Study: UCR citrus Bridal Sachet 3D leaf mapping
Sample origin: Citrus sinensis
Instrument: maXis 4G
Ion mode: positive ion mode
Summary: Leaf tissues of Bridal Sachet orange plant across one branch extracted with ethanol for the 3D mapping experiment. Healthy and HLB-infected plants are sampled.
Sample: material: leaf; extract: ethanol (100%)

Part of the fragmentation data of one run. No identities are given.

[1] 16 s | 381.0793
381.080:999 379.135:167 288.062:10 272.061:11 265.141:18 250.904:9 250.052:9 248.854:9 221.116:12 206.000:11 201.018:12 195.981:9 184.044:11 160.056:9 146.992:10 144.102:9 116.074:9 99.043:12

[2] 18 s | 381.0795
381.079:999 379.137:129 378.712:13 365.138:11 331.088:13 320.196:12 311.059:12 296.058:12 252.972:14 217.093:14 208.988:14 208.048:12 203.049:11 203.014:16 201.008:10 200.041:15 177.019:11 116.069:88

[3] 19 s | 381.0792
381.076:999 379.152:24 379.062:36 295.009:16 287.064:23 275.030:16 267.093:23 229.142:16 218.034:20 207.044:25 192.041:24 174.888:20 156.030:23 145.047:22 143.041:18 130.082:16 116.070:86 83.047:23

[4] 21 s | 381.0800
381.079:999 379.136:14 379.090:28 379.012:14 326.067:11 311.067:11 287.057:13 273.082:14 265.066:12 259.069:11 258.045:12 233.026:13 178.049:12 175.108:18 175.061:21 131.998:12 119.039:13 116.069:23

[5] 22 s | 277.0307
277.029:999 275.103:169 271.074:243 267.012:148 261.088:179 258.053:302 256.049:148 254.033:141 249.032:165 234.964:130 229.062:158 207.051:148 190.999:123 184.032:144 177.057:120 163.060:127 147.999:120 144.100:130

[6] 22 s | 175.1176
175.116:999 150.988:66 149.056:69 148.997:60 142.964:69 135.025:108 130.095:165 130.048:66 129.023:165 118.021:78 117.034:153 116.070:111 113.020:60 112.092:147 101.069:96 99.103:120 85.027:54 84.047:99

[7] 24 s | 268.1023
268.099:564 248.973:128 240.928:137 230.933:105 199.966:60 195.069:73 193.034:96 178.055:55 137.064:266 136.061:999 136.039:78 130.051:87 128.985:92 119.033:101 105.035:147

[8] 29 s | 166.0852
166.088:870 163.033:173 153.032:129 151.044:118 150.088:354 149.044:144 143.011:140 135.063:114 133.092:122 132.047:103 131.035:96 129.040:107 128.060:118 127.041:125 127.003:107 121.084:118 120.079:999 107.018:118

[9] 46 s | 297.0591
297.057:141 258.933:25 252.078:26 250.064:30 240.068:33 234.994:30 232.953:23 209.030:24 177.057:25 166.091:38 166.070:40 154.963:40 152.053:25 115.077:25 107.062:29 106.037:102 105.033:999 101.020:25

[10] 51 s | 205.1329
205.130:999 193.048:181 188.067:223 185.990:139 181.008:131 177.055:177 176.999:135 174.038:126 163.037:143 160.078:717 158.992:143 146.026:148 144.011:156 133.031:143 127.967:126 118.031:135 112.087:126 105.034:480

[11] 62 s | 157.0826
157.085:999 152.058:64 150.999:49 146.963:41 142.994:54 140.042:67 139.005:44 137.064:64 127.071:108 125.003:62 108.952:41 105.029:90 98.976:92 84.958:54

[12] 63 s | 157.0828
157.082:999 150.011:129 143.991:87 143.926:87 138.090:84 126.959:48 121.064:81 116.969:54 111.003:120 98.982:96 96.054:90

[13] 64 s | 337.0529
337.056:999 320.042:150 319.043:141 301.894:79 253.839:88 245.128:145 228.060:48 187.019:75 177.058:110 177.010:114 148.047:167 147.041:110 105.033:132 103.006:88 97.028:110

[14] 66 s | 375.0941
294.976:104 268.070:149 250.076:122 218.051:127 195.119:131 166.025:136 164.038:104 163.039:999 158.996:95 151.037:149 147.044:348 147.002:167 145.025:95 128.049:122 127.038:899 106.038:154 105.034:154 91.052:95

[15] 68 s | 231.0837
231.083:999 197.550:119

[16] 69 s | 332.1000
315.101:111 315.078:84 299.055:88 298.076:149 297.060:222 297.009:103 233.036:103 221.010:88 216.143:122 169.109:122 168.067:84 165.038:272 159.997:145 149.058:180 129.018:100 121.046:100 121.031:107 105.034:999

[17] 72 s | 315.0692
298.062:30 297.068:63 237.065:53 233.024:44 193.036:39 177.056:51 165.040:47 162.994:30 157.084:66 152.060:38 132.097:29 129.020:53 123.043:148 119.032:33 117.091:35 106.035:194 105.033:999 101.023:119

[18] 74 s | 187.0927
187.092:999 173.969:51 169.069:132 146.059:136 145.934:72 133.098:60 128.952:85

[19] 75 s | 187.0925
187.092:999 181.951:79 160.075:62 146.058:154 144.081:41 141.951:120 118.946:113

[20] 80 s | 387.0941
334.052:18 275.110:15 251.052:17 197.008:19 178.058:122 177.053:999 173.060:20 166.087:17 165.070:15 150.062:15 149.057:79 146.035:18 145.026:142 144.056:17 134.028:17 117.033:62 103.049:17 89.043:16

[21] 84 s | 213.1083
213.107:999 195.098:41 174.971:33 169.008:41 167.112:65 162.018:91 153.054:62 111.077:60

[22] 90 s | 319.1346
319.135:999 317.122:34 307.017:16 293.069:12 290.869:18 273.091:12 262.131:23 261.796:15 261.127:134 260.866:19 259.134:17 259.107:11 200.189:17 177.047:13 159.108:15 150.054:19 145.049:15 105.035:25

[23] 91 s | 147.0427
147.043:999 135.032:70 131.974:40 119.043:318 115.072:38 113.957:46 106.044:84 105.034:44 91.054:131 86.018:91

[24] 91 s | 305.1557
305.153:681 295.133:64 290.974:76 282.970:70 272.130:61 265.167:88 248.117:54 242.050:76 234.110:64 192.971:73 190.963:160 177.054:999 174.969:73 145.024:79 137.059:61 117.035:76 114.105:51 107.070:58

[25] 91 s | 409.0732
409.069:999 407.165:202 387.125:133 309.105:110 295.036:68 285.136:107 282.099:98 260.118:175 233.030:590 205.071:71 199.036:273 178.056:136 177.056:353 160.074:98 153.016:86 145.026:288 141.086:83 78.018:65

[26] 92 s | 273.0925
273.092:999 265.092:47 255.168:36 253.099:56 220.992:49 219.859:28 215.087:51 212.099:41 211.105:34 210.268:51 201.005:47 185.055:45 168.997:77 168.072:30 89.038:64

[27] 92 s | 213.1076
213.108:999 204.095:15 191.015:18 188.067:17 183.014:20 179.058:16 177.052:76 174.966:14 172.983:15 166.056:14 165.062:15 158.994:32 147.042:25 145.029:19 124.030:19 105.034:141 98.977:14 91.058:25

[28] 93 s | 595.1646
595.168:999 577.158:736 559.142:223 475.102:190 457.111:671 439.097:220 428.099:143 421.090:199 409.088:175 403.083:150 391.075:260 379.080:319 349.067:183 337.073:414 326.074:153 325.067:522 323.089:172 295.057:382

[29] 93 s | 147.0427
147.042:999 119.047:598 118.032:92 91.054:115 87.046:52

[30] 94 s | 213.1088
213.108:999 211.024:12 206.040:11 197.086:14 194.079:20 193.021:10 189.015:10 188.981:10 177.051:69 174.974:12 172.974:13 168.066:10 158.994:25 132.955:10 121.098:10 113.963:10 105.032:50 98.979:10

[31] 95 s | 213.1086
213.108:999 203.053:16 121.063:12 82.999:14

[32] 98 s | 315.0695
298.198:68 297.206:66 297.063:165 289.085:68 279.046:54 196.068:54 193.035:78 173.114:59 163.074:54 143.072:54 129.017:64 124.046:75 123.044:122 106.037:118 105.078:80 105.033:999 105.010:75 102.091:75

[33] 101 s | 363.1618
363.162:999 361.167:45 346.262:96 307.163:39 305.156:86 291.200:91 290.067:62 280.212:46 261.096:46 239.040:39 216.153:45 215.132:55 177.049:45 153.089:45 148.042:39 120.077:62 116.069:39 86.097:41

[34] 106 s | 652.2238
652.224:999 636.121:96 520.172:105 502.177:108 478.123:102 400.137:223 382.130:114 340.138:96 337.065:108 321.067:150 264.094:190 247.061:102 246.074:96 231.061:111 229.043:93 203.065:99 178.070:123 121.027:153

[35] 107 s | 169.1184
169.119:999 153.086:124 151.041:51 125.022:66 123.074:47

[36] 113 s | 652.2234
652.224:999 649.171:304 534.193:107 521.188:107 520.179:114 502.171:232 484.165:146 384.133:144 382.158:121 382.126:165 366.114:205 348.100:86 336.096:125 323.123:88 318.041:112 223.005:91 177.052:116 121.029:112

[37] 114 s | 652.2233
652.222:999 649.169:824 649.109:152 502.171:235 484.154:180 400.131:147 383.127:203 382.125:295 365.080:143 352.106:180 347.094:272 333.050:276 331.108:221 318.093:138 247.058:189 203.064:189 181.090:152 159.046:152

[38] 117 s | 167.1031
167.102:999 162.007:67 151.093:60 149.094:146 140.067:169 137.021:60 131.083:92 102.970:64 84.961:232

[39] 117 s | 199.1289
199.128:999 181.127:33 176.957:66 147.108:64 137.094:56 130.964:58 127.072:107 125.096:102 107.092:58

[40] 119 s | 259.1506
259.148:999 251.082:73 170.058:91 143.075:110 133.103:95 127.103:77 109.099:91

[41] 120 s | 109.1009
109.102:999 98.511:278

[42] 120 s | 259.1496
243.118:689 241.106:999 237.079:827 218.063:689 187.073:413

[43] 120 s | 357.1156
357.117:999 342.221:86 341.213:142 337.079:93 329.082:66 325.170:89 320.106:69 313.122:66 271.103:66 257.073:76 243.054:69 214.083:69 213.090:73 212.065:66 177.024:83 170.027:103 133.082:76 101.021:66

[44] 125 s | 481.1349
464.126:95 463.119:280 445.111:152 397.111:90 385.089:86 361.093:214 345.085:74 343.075:255 315.072:158 261.039:253 249.038:93 220.038:72 219.025:167 205.049:90 195.030:228 193.048:374 165.017:86 151.038:999

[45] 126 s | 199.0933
199.091:999 195.015:59 194.031:44 188.073:34 177.005:81 175.062:42 174.993:35 173.221:36 165.131:34 164.094:45 163.041:56 151.117:40 150.107:40 135.089:35 135.037:45 123.080:40 107.086:57 105.031:63

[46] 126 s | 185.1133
185.115:999 181.944:92 166.119:109 159.962:109 151.810:59 129.059:130

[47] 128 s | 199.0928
199.091:999 195.094:110 189.074:90 186.071:74 180.070:68 179.032:66 163.119:120 161.064:85 159.967:63 158.997:129 151.110:66 149.106:107 141.091:96 135.042:93 130.960:74 125.099:118 97.074:60 91.054:115

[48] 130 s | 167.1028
167.102:999 162.016:70 158.995:56 153.124:70 153.036:78 151.109:64 144.004:128 143.103:64 139.016:61 136.090:75 134.051:64 130.056:145 125.984:128 113.962:81 109.100:70 107.084:95 105.032:128 83.039:78

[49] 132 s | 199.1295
199.131:999 183.142:54 181.121:114 180.108:84 174.970:74 143.108:64 128.950:151 111.084:77 107.089:77

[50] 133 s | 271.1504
271.150:999 269.130:20 268.093:21 265.087:21 247.085:155 241.149:27 230.886:15 225.885:26 219.083:18 195.019:19 187.058:23 154.050:29 153.994:18 129.041:34 124.028:22

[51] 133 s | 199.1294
199.129:999 181.106:116 174.971:55 173.052:37 163.110:98 123.113:67 112.075:110 99.080:156

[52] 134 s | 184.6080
173.101:999 172.908:83 164.098:99 160.971:61 138.051:58 109.063:86

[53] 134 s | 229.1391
229.141:999 227.124:59 212.199:36 210.156:47 185.128:33 175.145:38 174.043:32 168.961:33 152.113:43 145.116:23 133.101:41 117.068:24 115.076:36 109.098:44 101.090:33 84.043:44

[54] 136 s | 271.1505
271.151:999 269.123:9 268.824:8 265.095:11 254.172:12 248.052:18 201.080:17 169.086:14 127.109:15 123.081:12

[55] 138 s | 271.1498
271.151:999 255.143:6 252.093:7 236.186:6 201.080:9 176.075:7 163.041:6 145.024:6 85.028:7

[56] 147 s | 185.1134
185.113:999 181.950:112 142.964:80 139.109:56 128.078:46 125.085:73 121.097:41 109.063:53 84.961:51

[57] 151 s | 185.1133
185.113:999 182.064:81 169.083:123 167.104:75 166.120:59 163.104:70 162.018:59 161.945:95 153.069:100 147.048:67 141.095:100 138.060:61 132.967:73 128.073:75 127.077:114 125.956:59 97.961:59 81.035:67

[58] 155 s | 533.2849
533.285:999 530.309:33 470.225:33 451.292:31 437.664:31 376.080:33 287.093:44 220.094:36 203.083:31 177.054:154 177.009:29 172.077:30 163.034:50 160.078:73 148.049:30 147.041:38 129.083:30 121.112:32

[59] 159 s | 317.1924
317.194:999 315.108:107 315.083:60 301.168:72 281.166:35 269.128:76 261.075:69 255.110:54 244.989:38 204.019:63 191.016:44 177.040:69 164.108:135 149.059:145 146.049:66 119.035:79

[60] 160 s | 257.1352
257.137:999 251.165:90 233.005:90 213.080:96 164.040:86 158.995:73

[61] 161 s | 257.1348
257.133:999 202.990:61 189.091:61 158.059:74 124.121:64

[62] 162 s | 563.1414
561.318:29 471.077:30 426.104:30 385.203:33 297.075:39 249.105:37 207.060:28 191.132:28 178.056:157 177.949:38 177.112:41 177.054:999 151.067:28 149.066:34 145.030:233 117.034:28 89.061:69 89.041:40

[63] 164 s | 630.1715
630.171:616 503.095:82 478.119:64 476.114:151 465.135:128 449.143:141 395.063:63 377.062:70 359.043:120 304.083:81 303.086:999 251.022:52 179.032:73 177.048:68 153.017:174 147.065:114 129.052:82 85.029:122

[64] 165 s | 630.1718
630.170:999 611.195:116 521.092:85 476.113:592 476.059:94 465.139:150 449.140:242 395.059:107 377.050:220 359.043:148 304.085:248 303.084:788 301.075:161 251.018:87 177.053:195 153.017:428 129.053:168 85.028:104

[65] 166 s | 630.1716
630.170:999 611.216:127 477.117:107 476.112:734 475.109:107 465.145:303 449.138:267 395.064:181 378.054:103 377.054:139 359.038:112 331.091:103 325.070:100 304.091:226 303.087:856 177.051:186 153.017:319 85.030:92

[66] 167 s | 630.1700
630.171:696 627.362:96 503.097:91 476.119:329 465.137:174 395.061:152 377.054:169 359.045:71 341.021:83 331.094:97 325.165:60 304.088:150 303.086:999 301.075:81 219.018:92 177.055:183 153.016:209 129.056:163

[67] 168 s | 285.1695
285.168:999 275.844:48 274.124:65 267.162:65 257.118:47 256.075:90 256.042:47 250.042:87 211.130:157 193.121:60 177.055:60 164.041:47 162.109:47 149.094:58 143.094:49 133.087:102 87.046:67 79.060:41

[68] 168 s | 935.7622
685.157:189 668.160:168 667.155:657 649.149:168 630.167:357 611.186:197 609.185:218 521.094:168 503.087:183 465.132:324 395.067:180 377.052:245 359.042:250 304.085:380 303.085:999 301.069:810 263.050:206 153.012:395

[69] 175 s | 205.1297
205.132:999 178.120:331 177.107:71 175.074:78 175.036:100 83.049:59

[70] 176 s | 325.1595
325.162:999 323.136:46 323.093:76 302.973:46 241.148:68 203.102:93 185.087:51 179.002:54 175.133:54 174.093:71 167.071:100 165.055:64 163.049:64 150.058:73 139.002:81 138.097:46 119.085:51 99.042:66

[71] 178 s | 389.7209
389.720:999 380.238:85 379.172:93 376.727:119 376.223:172 375.724:209 355.191:85 341.206:90 340.209:191 280.112:77 254.160:252 235.132:77 205.127:122 199.118:82 177.052:154 168.078:93 114.074:90 86.097:80

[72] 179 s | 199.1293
199.131:999 181.125:190 178.018:70

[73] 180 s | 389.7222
389.725:999 387.200:472 376.723:322 376.233:381 375.723:250 354.719:154 354.205:359 353.709:150 340.698:195 340.211:268 273.118:186 268.172:182 237.158:145 162.114:164 149.059:145 141.103:245 117.033:277 82.066:136

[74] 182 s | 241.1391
241.138:999 147.082:74 109.100:62
